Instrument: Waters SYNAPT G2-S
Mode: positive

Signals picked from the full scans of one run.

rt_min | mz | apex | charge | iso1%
14.26 | 589.479 | 4.9e2 | - | -
14.26 | 738.440 | 4.9e2 | - | -
14.26 | 953.724 | 4.6e2 | - | -
14.26 | 926.685 | 4.6e2 | - | -
14.26 | 1132.797 | 3.8e2 | - | -
14.26 | 626.367 | 3.3e2 | - | -
14.26 | 815.596 | 3.2e2 | - | -
14.26 | 809.668 | 3.0e2 | - | -
14.26 | 764.639 | 3.0e2 | - | -
14.26 | 745.589 | 2.8e2 | - | -
14.26 | 311.295 | 2.6e2 | - | -
14.26 | 938.741 | 2.6e2 | - | -
14.26 | 640.624 | 2.3e2 | - | -
14.27 | 899.690 | 4.6e2 | - | -
14.27 | 817.576 | 4.0e2 | - | -
14.27 | 969.728 | 3.8e2 | - | -
14.27 | 747.918 | 3.6e2 | - | -
14.27 | 343.295 | 3.5e2 | - | -
14.27 | 496.420 | 3.5e2 | - | -
14.27 | 914.742 | 2.7e2 | - | -
14.27 | 834.532 | 2.5e2 | - | -
14.27 | 721.505 | 2.4e2 | - | -
14.27 | 838.618 | 2.3e2 | - | -
14.27 | 967.715 | 4.9e2 | - | -
14.27 | 791.567 | 4.7e2 | - | -
14.27 | 599.501 | 4.5e2 | - | -
14.27 | 768.667 | 4.3e2 | - | -
14.27 | 813.542 | 3.8e2 | - | -
14.27 | 853.658 | 3.3e2 | - | -
14.27 | 975.697 | 3.1e2 | - | -
14.27 | 640.587 | 3.0e2 | - | -
14.27 | 784.581 | 2.9e2 | - | -
14.27 | 975.730 | 2.8e2 | - | -
14.27 | 966.718 | 2.7e2 | - | -
14.27 | 810.676 | 2.6e2 | - | -
14.28 | 937.756 | 5.1e2 | - | -
14.28 | 883.692 | 4.9e2 | - | -
14.28 | 780.664 | 4.7e2 | - | -
14.28 | 787.578 | 4.7e2 | - | -
14.28 | 827.638 | 4.6e2 | - | -
14.28 | 955.759 | 4.4e2 | - | -
14.28 | 869.720 | 3.6e2 | - | -
14.28 | 608.357 | 3.3e2 | - | -
14.28 | 737.933 | 2.7e2 | - | -
14.28 | 655.564 | 2.7e2 | - | -
14.28 | 935.727 | 4.7e2 | 1 | 91
14.28 | 632.565 | 4.4e2 | - | -
14.28 | 959.709 | 4.0e2 | - | -
14.28 | 965.698 | 3.8e2 | - | -
14.28 | 187.144 | 3.8e2 | - | -
14.28 | 751.433 | 3.7e2 | - | -
14.28 | 849.659 | 3.3e2 | - | -
14.28 | 431.392 | 3.1e2 | - | -
14.28 | 838.636 | 2.3e2 | - | -
14.28 | 799.569 | 4.7e2 | - | -
14.28 | 687.565 | 4.2e2 | - | -
14.28 | 549.488 | 4.0e2 | - | -
14.28 | 935.739 | 3.2e2 | - | -
14.28 | 927.742 | 3.0e2 | - | -
14.28 | 901.684 | 2.9e2 | - | -
14.28 | 785.572 | 2.8e2 | - | -
14.28 | 613.483 | 2.7e2 | - | -
14.29 | 811.597 | 2.7e2 | - | -
14.29 | 815.571 | 2.7e2 | - | -
14.29 | 1013.742 | 2.4e2 | - | -
14.30 | 744.950 | 4.1e2 | - | -
14.30 | 957.698 | 4.1e2 | - | -
14.30 | 809.585 | 3.4e2 | - | -
14.30 | 952.724 | 2.9e2 | - | -
14.30 | 512.414 | 2.9e2 | - | -
14.30 | 947.723 | 2.8e2 | - | -
14.30 | 973.708 | 2.7e2 | - | -
14.30 | 825.585 | 2.7e2 | - | -
14.30 | 992.738 | 2.5e2 | - | -
14.30 | 126.055 | 2.4e2 | - | -
14.31 | 937.736 | 4.6e2 | - | -
14.31 | 268.264 | 4.1e2 | - | -
14.31 | 393.312 | 3.5e2 | - | -
14.31 | 952.712 | 2.5e2 | - | -
14.31 | 784.659 | 4.1e2 | - | -
14.31 | 591.501 | 4.0e2 | - | -
14.31 | 955.766 | 3.7e2 | - | -
14.31 | 949.705 | 3.4e2 | - | -
14.31 | 801.598 | 3.4e2 | - | -
14.31 | 787.611 | 3.2e2 | - | -
14.31 | 829.597 | 2.5e2 | - | -
14.31 | 978.756 | 2.4e2 | - | -
14.31 | 788.585 | 3.3e2 | - | -
14.31 | 717.559 | 3.0e2 | - | -
14.31 | 732.442 | 2.7e2 | - | -
14.31 | 377.325 | 2.5e2 | - | -
14.31 | 755.582 | 2.3e2 | - | -
14.32 | 618.624 | 5.4e2 | - | -
14.32 | 469.329 | 4.2e2 | - | -
14.32 | 983.711 | 4.1e2 | - | -
14.32 | 969.736 | 3.9e2 | - | -
14.32 | 788.611 | 3.6e2 | - | -
14.32 | 632.570 | 3.4e2 | - | -
14.32 | 809.666 | 3.2e2 | - | -
14.32 | 325.273 | 3.2e2 | - | -
14.32 | 775.432 | 3.2e2 | - | -
14.32 | 985.729 | 2.9e2 | - | -
14.32 | 843.603 | 2.8e2 | - | -
14.32 | 361.366 | 2.6e2 | - | -
14.32 | 522.604 | 2.6e2 | - | -
14.32 | 443.333 | 2.6e2 | - | -
14.32 | 931.721 | 2.3e2 | - | -
14.33 | 913.723 | 3.5e2 | - | -
14.33 | 686.558 | 3.2e2 | - | -
14.33 | 955.717 | 4.0e2 | - | -
14.33 | 801.585 | 3.9e2 | - | -
14.33 | 619.619 | 3.5e2 | - | -
14.33 | 845.664 | 3.2e2 | - | -
14.33 | 631.493 | 3.2e2 | - | -
14.33 | 977.752 | 2.8e2 | - | -
14.33 | 523.472 | 2.6e2 | - | -
14.33 | 961.782 | 2.5e2 | - | -
14.33 | 855.603 | 2.5e2 | - | -
14.34 | 622.796 | 5.2e2 | - | -
14.34 | 584.473 | 4.3e2 | - | -
14.34 | 1132.782 | 4.1e2 | - | -
14.34 | 815.606 | 3.9e2 | - | -
14.34 | 627.535 | 3.9e2 | - | -
14.34 | 782.674 | 3.2e2 | - | -
14.34 | 629.471 | 2.4e2 | - | -
14.34 | 603.537 | 5.4e2 | - | -
14.34 | 819.647 | 4.2e2 | - | -
14.34 | 959.726 | 3.7e2 | 1 | 68
14.34 | 621.603 | 3.3e2 | - | -
14.34 | 385.312 | 3.3e2 | - | -
14.34 | 781.672 | 3.1e2 | - | -
14.34 | 271.283 | 2.9e2 | - | -
14.34 | 773.594 | 2.8e2 | - | -
14.34 | 803.578 | 2.7e2 | - | -
14.34 | 171.150 | 2.7e2 | - | -
14.34 | 570.453 | 2.5e2 | - | -
14.35 | 760.578 | 4.4e2 | - | -
14.35 | 912.721 | 4.3e2 | - | -
14.35 | 744.448 | 3.7e2 | - | -
14.35 | 413.268 | 3.1e2 | - | -
14.35 | 701.542 | 2.8e2 | - | -
14.35 | 816.604 | 3.1e2 | - | -
14.35 | 256.264 | 2.9e2 | - | -
14.35 | 631.613 | 2.9e2 | - | -
14.35 | 787.563 | 2.8e2 | - | -
14.35 | 769.591 | 2.7e2 | - | -
14.35 | 975.728 | 2.7e2 | - | -
14.35 | 1015.703 | 2.5e2 | - | -
14.36 | 767.665 | 5.1e2 | - | -
14.36 | 941.690 | 5.0e2 | - | -
14.36 | 540.447 | 4.7e2 | - | -
14.36 | 730.944 | 3.7e2 | - | -
14.36 | 327.234 | 3.6e2 | - | -
14.36 | 897.673 | 3.5e2 | - | -
14.36 | 954.753 | 3.5e2 | - | -
14.36 | 1158.812 | 3.3e2 | - | -
14.36 | 721.501 | 3.3e2 | - | -
14.36 | 716.548 | 2.7e2 | - | -
14.36 | 795.617 | 2.6e2 | - | -
14.36 | 419.316 | 2.4e2 | - | -
14.36 | 914.744 | 2.4e2 | - | -
14.36 | 304.300 | 2.4e2 | - | -
14.36 | 812.537 | 4.9e2 | - | -
14.36 | 957.682 | 4.3e2 | - | -
14.36 | 761.924 | 3.7e2 | - | -
14.36 | 788.601 | 3.4e2 | - | -
14.36 | 614.486 | 3.3e2 | - | -
14.36 | 859.581 | 3.3e2 | - | -
14.36 | 343.231 | 3.1e2 | - | -
14.36 | 657.581 | 3.0e2 | - | -
14.36 | 845.614 | 2.9e2 | - | -
14.36 | 799.602 | 2.6e2 | - | -
14.36 | 810.607 | 2.6e2 | - | -
14.36 | 138.055 | 2.4e2 | - | -
14.36 | 685.550 | 4.7e2 | - | -
14.36 | 607.356 | 4.1e2 | - | -
14.36 | 772.622 | 4.0e2 | 1 | 60
14.36 | 329.317 | 3.7e2 | - | -
14.36 | 957.719 | 3.6e2 | - | -
14.36 | 523.604 | 3.3e2 | - | -
14.36 | 607.564 | 3.3e2 | - | -
14.36 | 939.687 | 3.3e2 | - | -
14.36 | 813.555 | 2.9e2 | - | -
14.36 | 658.511 | 2.8e2 | - | -
14.39 | 945.785 | 4.8e2 | - | -
14.39 | 685.556 | 4.4e2 | - | -
14.39 | 663.462 | 4.0e2 | - | -
14.39 | 971.689 | 3.3e2 | - | -
14.40 | 799.567 | 4.0e2 | - | -
14.40 | 951.725 | 3.3e2 | - | -
14.40 | 743.943 | 3.2e2 | - | -
14.40 | 989.686 | 2.4e2 | - | -
14.40 | 926.706 | 4.8e2 | - | -
14.40 | 961.707 | 3.6e2 | - | -
14.40 | 992.732 | 3.0e2 | - | -
14.40 | 277.216 | 2.5e2 | - | -
14.40 | 785.596 | 2.4e2 | - | -
14.40 | 383.223 | 2.3e2 | - | -
14.40 | 812.627 | 2.3e2 | - | -
14.40 | 913.749 | 4.6e2 | - | -
14.40 | 843.567 | 2.7e2 | - | -
14.40 | 942.734 | 2.4e2 | - | -
14.41 | 761.582 | 3.8e2 | - | -
14.41 | 947.798 | 3.3e2 | - | -
14.41 | 935.734 | 3.1e2 | - | -
14.41 | 959.689 | 2.9e2 | - | -
14.41 | 703.551 | 2.7e2 | - | -
14.41 | 938.753 | 2.5e2 | - | -
14.41 | 187.145 | 3.9e2 | - | -
14.41 | 883.702 | 3.7e2 | 1 | 73
14.41 | 407.336 | 3.6e2 | - | -
14.41 | 761.597 | 2.9e2 | - | -
14.41 | 381.255 | 2.8e2 | - | -
14.41 | 816.569 | 2.4e2 | - | -
14.41 | 973.692 | 2.5e2 | - | -
14.42 | 953.716 | 5.2e2 | - | -
14.42 | 790.567 | 4.6e2 | - | -
14.42 | 942.696 | 4.3e2 | - | -
14.42 | 605.611 | 4.1e2 | - | -
14.42 | 975.699 | 3.2e2 | - | -
14.42 | 830.582 | 3.2e2 | - | -
14.42 | 789.586 | 3.0e2 | - | -
14.42 | 792.655 | 2.8e2 | - | -
14.42 | 957.756 | 2.6e2 | - | -
14.42 | 813.618 | 2.6e2 | - | -
14.42 | 955.754 | 2.6e2 | - | -
14.42 | 773.591 | 3.0e2 | - | -
14.42 | 881.686 | 2.9e2 | - | -
14.42 | 771.570 | 2.8e2 | - | -
14.42 | 413.266 | 2.8e2 | - | -
14.42 | 149.024 | 2.6e2 | - | -
14.42 | 801.600 | 2.6e2 | - | -
14.42 | 988.682 | 2.3e2 | - | -
14.42 | 717.555 | 2.3e2 | - | -
14.43 | 766.642 | 4.7e2 | - | -
14.43 | 944.702 | 3.7e2 | - | -
14.43 | 773.621 | 2.8e2 | - | -
14.43 | 775.574 | 2.3e2 | - | -
14.43 | 912.744 | 4.4e2 | - | -
14.43 | 937.751 | 4.2e2 | - | -
14.43 | 955.703 | 3.5e2 | 1 | 59
14.43 | 799.579 | 3.3e2 | - | -
14.43 | 785.573 | 3.0e2 | - | -
14.43 | 819.642 | 2.8e2 | - | -
14.43 | 958.704 | 2.6e2 | - | -
14.43 | 368.426 | 2.6e2 | - | -
14.43 | 688.155 | 4.7e2 | 1 | 30
14.43 | 926.687 | 4.1e2 | - | -
14.43 | 911.710 | 3.7e2 | - | -
14.43 | 949.703 | 3.5e2 | - | -
14.43 | 883.707 | 3.5e2 | - | -
14.43 | 570.459 | 3.4e2 | - | -
14.43 | 815.588 | 3.1e2 | - | -
14.43 | 784.648 | 2.5e2 | - | -
14.43 | 926.721 | 2.3e2 | - | -
14.44 | 797.630 | 4.6e2 | - | -
14.44 | 672.527 | 4.5e2 | - | -
14.44 | 914.747 | 4.3e2 | - | -
14.44 | 605.476 | 3.4e2 | - | -
14.44 | 833.566 | 2.5e2 | - | -
14.44 | 325.212 | 2.7e2 | - | -
14.45 | 625.370 | 4.9e2 | - | -
14.45 | 797.620 | 4.5e2 | - | -
14.45 | 927.694 | 4.4e2 | - | -
14.45 | 943.697 | 4.2e2 | - | -
14.45 | 941.708 | 3.4e2 | 1 | 92
14.45 | 441.295 | 3.1e2 | - | -
14.45 | 969.737 | 2.5e2 | - | -
14.45 | 814.607 | 2.4e2 | - | -
14.45 | 903.731 | 2.4e2 | - | -
14.45 | 657.583 | 2.3e2 | - | -
14.45 | 931.743 | 3.3e2 | - | -
14.45 | 885.721 | 3.1e2 | - | -
14.45 | 576.506 | 2.8e2 | - | -
14.45 | 631.574 | 3.9e2 | - | -
14.45 | 930.724 | 3.9e2 | - | -
14.45 | 818.582 | 3.3e2 | - | -
14.45 | 733.533 | 2.4e2 | - | -
14.45 | 526.428 | 2.4e2 | - | -
14.46 | 606.558 | 5.5e2 | - | -
14.46 | 930.709 | 3.5e2 | - | -
14.46 | 969.718 | 3.1e2 | - | -
14.46 | 761.572 | 2.8e2 | - | -
14.46 | 855.597 | 2.8e2 | - | -
14.46 | 991.715 | 2.6e2 | - | -
14.46 | 339.230 | 2.4e2 | - | -
14.46 | 833.557 | 2.3e2 | - | -
14.46 | 943.712 | 4.9e2 | 1 | 58
14.46 | 926.704 | 4.6e2 | - | -
14.46 | 783.650 | 3.6e2 | - | -
14.46 | 930.751 | 2.9e2 | - | -
14.46 | 138.055 | 2.8e2 | - | -
14.46 | 883.688 | 2.8e2 | - | -
14.46 | 823.642 | 2.3e2 | - | -
14.46 | 954.735 | 4.8e2 | - | -
14.46 | 124.025 | 3.6e2 | - | -
14.46 | 952.718 | 2.5e2 | - | -
14.47 | 325.271 | 2.6e2 | - | -
14.48 | 957.693 | 3.1e2 | - | -
14.48 | 333.335 | 2.7e2 | - | -
14.48 | 760.563 | 2.3e2 | - | -
14.48 | 171.150 | 3.6e2 | - | -
14.48 | 940.694 | 2.6e2 | - | -
14.48 | 923.688 | 2.4e2 | - | -
14.48 | 935.737 | 2.4e2 | - | -
14.48 | 518.194 | 3.7e2 | - | -
14.48 | 157.975 | 3.6e2 | - | -
14.48 | 955.697 | 3.1e2 | - | -
14.48 | 925.716 | 3.1e2 | - | -
14.49 | 510.690 | 3.5e2 | - | -
14.49 | 594.761 | 2.9e2 | - | -
14.49 | 813.618 | 2.4e2 | - | -
14.49 | 443.335 | 2.3e2 | - | -
14.49 | 929.706 | 3.9e2 | - | -
14.49 | 409.283 | 3.2e2 | - | -
14.50 | 623.296 | 4.1e2 | - | -
14.51 | 393.310 | 4.0e2 | - | -
14.51 | 804.591 | 2.7e2 | - | -
14.51 | 256.965 | 5.5e2 | - | -
14.51 | 295.193 | 2.6e2 | - | -
14.52 | 301.286 | 3.8e2 | - | -
14.52 | 912.739 | 3.8e2 | - | -
14.52 | 194.117 | 3.2e2 | - | -
14.53 | 262.982 | 3.8e2 | - | -
14.53 | 365.105 | 2.8e2 | - | -
14.53 | 510.687 | 4.4e2 | - | -
14.54 | 978.330 | 2.6e2 | - | -
14.54 | 177.948 | 3.2e2 | - | -
14.54 | 403.538 | 4.6e2 | - | -
14.54 | 410.025 | 3.8e2 | - | -
14.55 | 164.921 | 5.1e2 | - | -
14.55 | 1020.373 | 3.6e2 | - | -
14.56 | 341.093 | 4.2e2 | - | -
